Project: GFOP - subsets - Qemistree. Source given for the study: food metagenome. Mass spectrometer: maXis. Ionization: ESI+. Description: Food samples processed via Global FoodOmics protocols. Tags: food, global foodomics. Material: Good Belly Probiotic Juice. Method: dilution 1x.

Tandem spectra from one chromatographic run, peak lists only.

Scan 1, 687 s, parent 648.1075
- 203.053,3.5
- 337.105,41.7
- 338.111,4.8
- 351.227,3.1
- 365.107,11.3
- 438.787,2.9
- 467.311,4.2
- 533.333,3.4
- 563.381,2.7
- 621.420,2.9
- 632.074,3.4
- 632.424,4.0
- 648.105,100.0

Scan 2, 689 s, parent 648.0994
- 135.001,3.4
- 157.102,2.8
- 337.105,49.3
- 338.108,5.7
- 356.221,2.8
- 365.100,9.0
- 389.257,3.5
- 438.279,2.6
- 452.278,5.1
- 467.312,3.1
- 505.333,2.9
- 510.327,2.6
- 563.371,4.2
- 632.085,2.9
- 632.418,4.6
- 648.103,100.0

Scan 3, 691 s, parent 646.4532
- 337.105,100.0
- 365.102,60.7
- 380.247,17.1
- 447.293,12.8
- 505.339,14.9
- 591.378,15.9
- 632.766,19.0

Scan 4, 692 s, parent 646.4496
- 203.053,18.4
- 337.103,100.0
- 338.105,15.1
- 365.106,72.3
- 510.840,15.6
- 632.071,27.1
- 632.738,17.0

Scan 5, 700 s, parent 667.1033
- 365.106,17.5
- 423.268,3.8
- 649.416,4.5
- 651.434,7.4
- 652.107,3.7
- 667.105,100.0

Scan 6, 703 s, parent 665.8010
- 117.089,25.9
- 203.053,26.5
- 365.103,100.0
- 366.112,30.5
- 371.239,24.1
- 389.257,22.5
- 417.248,32.9
- 452.283,33.2
- 467.808,25.1
- 481.296,26.7
- 505.339,27.8
- 533.340,22.7
- 568.371,20.8
- 649.418,24.3
- 651.765,20.3

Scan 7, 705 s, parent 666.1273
- 117.093,17.7
- 203.054,29.4
- 365.102,68.3
- 366.106,21.0
- 439.206,49.0
- 440.210,20.2
- 447.286,25.9
- 467.312,20.0
- 495.223,23.4
- 495.268,100.0
- 496.272,39.9
- 551.330,89.9
- 552.329,33.9
- 553.340,15.6
- 607.383,40.8
- 608.399,23.7
- 663.448,20.4
- 664.465,19.1

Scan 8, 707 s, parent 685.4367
- 685.437,100.0

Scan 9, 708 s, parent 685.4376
- 609.400,0.5
- 685.437,100.0

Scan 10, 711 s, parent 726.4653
- 685.437,100.0
- 686.440,45.8
- 687.443,10.2
- 688.447,1.3
- 703.444,1.1

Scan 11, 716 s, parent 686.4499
- 365.105,2.7
- 366.103,2.0
- 394.253,4.3
- 452.273,1.9
- 475.286,3.1
- 481.308,3.6
- 510.323,2.7
- 533.325,2.9
- 539.347,2.4
- 591.384,2.0
- 650.417,2.6
- 670.786,3.5
- 671.118,4.4
- 671.451,3.1
- 671.790,2.7
- 683.453,3.2
- 686.449,100.0

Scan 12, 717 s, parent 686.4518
- 365.108,7.9
- 417.243,3.6
- 423.262,3.4
- 467.317,2.9
- 475.286,3.6
- 481.306,5.5
- 510.323,3.3
- 533.331,4.9
- 539.352,3.0
- 591.377,4.4
- 615.494,7.1
- 616.513,3.9
- 649.417,3.6
- 655.448,2.7
- 670.797,3.1
- 671.117,6.3
- 671.448,4.1
- 686.452,100.0

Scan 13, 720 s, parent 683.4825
- 90.976,5.2
- 338.106,2.7
- 365.140,5.7
- 366.136,5.5
- 367.144,2.6
- 409.263,2.6
- 615.424,4.3
- 615.497,100.0
- 616.502,36.3
- 617.497,9.8
- 671.123,2.5
- 680.472,2.5

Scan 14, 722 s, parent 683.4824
- 337.104,17.9
- 338.123,15.8
- 342.216,13.3
- 365.110,48.5
- 366.142,25.6
- 447.288,16.5
- 452.289,24.3
- 554.864,18.6
- 563.376,15.0
- 615.497,100.0
- 616.500,74.5

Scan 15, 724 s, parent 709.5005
- 90.979,2.7
- 203.050,4.3
- 337.106,2.3
- 365.106,11.1
- 365.139,6.9
- 607.372,2.7
- 641.514,100.0
- 642.450,3.1
- 642.516,41.5
- 643.524,6.8
- 687.476,2.2
- 705.800,6.9
- 706.133,6.0
- 706.460,5.8

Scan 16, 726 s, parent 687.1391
- 365.106,7.3
- 366.109,4.4
- 409.279,5.0
- 615.497,19.5
- 616.498,37.9
- 617.519,9.0
- 621.417,6.4
- 685.437,31.6
- 687.136,100.0

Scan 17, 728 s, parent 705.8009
- 117.090,5.2
- 365.106,15.7
- 417.254,5.8
- 423.261,4.1
- 452.286,9.1
- 475.287,4.1
- 533.329,7.5
- 641.439,4.4
- 641.510,71.5
- 642.518,22.3
- 643.520,4.4
- 649.413,4.1
- 705.800,100.0

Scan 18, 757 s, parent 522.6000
- 365.106,4.4
- 464.514,12.4
- 465.519,4.8
- 522.597,100.0

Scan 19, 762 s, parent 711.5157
- 90.977,4.6
- 135.002,3.9
- 337.105,2.7
- 365.106,10.5
- 643.527,100.0
- 644.531,45.2
- 645.536,11.9

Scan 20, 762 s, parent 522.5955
- 135.003,5.7
- 282.321,4.5
- 381.327,6.1
- 464.525,11.3
- 465.523,4.4
- 520.584,10.3
- 522.597,100.0

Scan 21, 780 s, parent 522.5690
- 135.003,5.0
- 179.030,3.4
- 365.105,3.7
- 381.335,3.3
- 520.589,7.2
- 522.567,100.0

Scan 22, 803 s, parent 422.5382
- 112.993,13.2
- 116.986,18.0
- 131.002,100.0
- 149.013,98.1
- 150.012,9.5
- 167.021,36.8
- 309.950,12.7
- 331.952,9.4
- 415.967,9.9

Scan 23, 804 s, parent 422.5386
- 98.974,11.8
- 131.001,71.2
- 149.011,100.0
- 167.020,37.3
- 317.998,12.8
- 351.954,10.7
- 415.978,10.1

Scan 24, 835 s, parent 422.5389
- 112.991,20.0
- 131.002,60.5
- 137.011,17.6
- 149.011,100.0
- 150.016,14.1
- 167.024,24.4

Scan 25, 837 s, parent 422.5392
- 112.987,30.3
- 131.001,78.0
- 149.011,100.0
- 167.021,60.8
- 331.949,28.4
